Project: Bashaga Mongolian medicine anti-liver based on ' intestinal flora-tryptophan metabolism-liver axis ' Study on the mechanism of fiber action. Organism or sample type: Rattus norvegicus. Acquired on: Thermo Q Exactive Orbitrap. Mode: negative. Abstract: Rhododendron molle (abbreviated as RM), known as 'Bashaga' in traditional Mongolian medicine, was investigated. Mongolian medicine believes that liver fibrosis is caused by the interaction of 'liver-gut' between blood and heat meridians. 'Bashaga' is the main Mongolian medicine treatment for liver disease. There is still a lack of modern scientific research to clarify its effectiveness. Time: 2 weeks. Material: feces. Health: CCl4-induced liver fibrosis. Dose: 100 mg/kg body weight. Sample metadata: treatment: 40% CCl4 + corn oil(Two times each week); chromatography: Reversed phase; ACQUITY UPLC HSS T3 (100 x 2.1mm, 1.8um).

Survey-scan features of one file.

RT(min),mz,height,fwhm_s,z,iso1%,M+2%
1.81,292.104,4.8e4,11,-,-,-
1.81,323.031,4.6e4,9,-,-,-
1.81,168.077,4.4e4,9,-,-,-
1.81,184.072,4.2e4,11,-,-,-
1.81,471.135,4.2e4,6,-,-,-
1.81,174.040,4.2e4,15,-,-,-
1.81,262.093,4.2e4,13,-,-,-
1.81,129.018,4.1e4,32,-,-,-
1.81,303.120,3.9e4,11,-,-,-
1.81,289.104,3.7e4,9,-,-,-
1.81,478.141,3.2e4,9,-,-,-
1.81,203.103,2.8e4,9,-,-,-
1.81,229.083,2.6e4,13,-,-,-
1.81,180.044,2.5e4,11,-,-,-
1.84,306.113,8.7e4,11,-,-,-
1.84,338.109,5.8e4,15,-,-,-
1.84,116.931,4.1e4,51,-,-,-
1.84,159.975,4.0e4,17,-,-,-
1.88,214.879,3.4e5,37,-,-,-
1.88,146.965,2.8e5,41,-,-,-
1.88,141.867,1.3e5,40,-,-,-
1.88,187.860,1.3e5,17,-,-,-
1.88,168.886,1.2e5,39,-,-,-
1.88,216.876,9.9e4,15,-,-,-
1.88,186.897,6.8e4,45,-,-,-
1.88,138.066,5.6e4,19,-,-,-
1.88,371.966,3.1e4,9,-,-,-
1.88,287.926,3.1e4,15,-,-,-
1.92,209.948,4.0e5,35,1,11,12
1.92,195.905,3.0e5,39,-,-,-
1.92,191.945,1.2e5,58,-,-,-
1.92,213.916,7.8e4,37,-,-,-
1.92,170.883,4.5e4,37,-,-,-
1.92,180.918,4.3e4,37,-,-,-
1.92,213.882,4.2e4,37,-,-,-
1.92,219.845,4.1e4,17,-,-,-
1.92,192.958,3.4e4,33,-,-,-
1.95,157.900,7.3e4,8,-,-,-
1.95,247.899,3.5e4,33,-,-,-
1.95,245.836,3.4e4,8,-,-,-
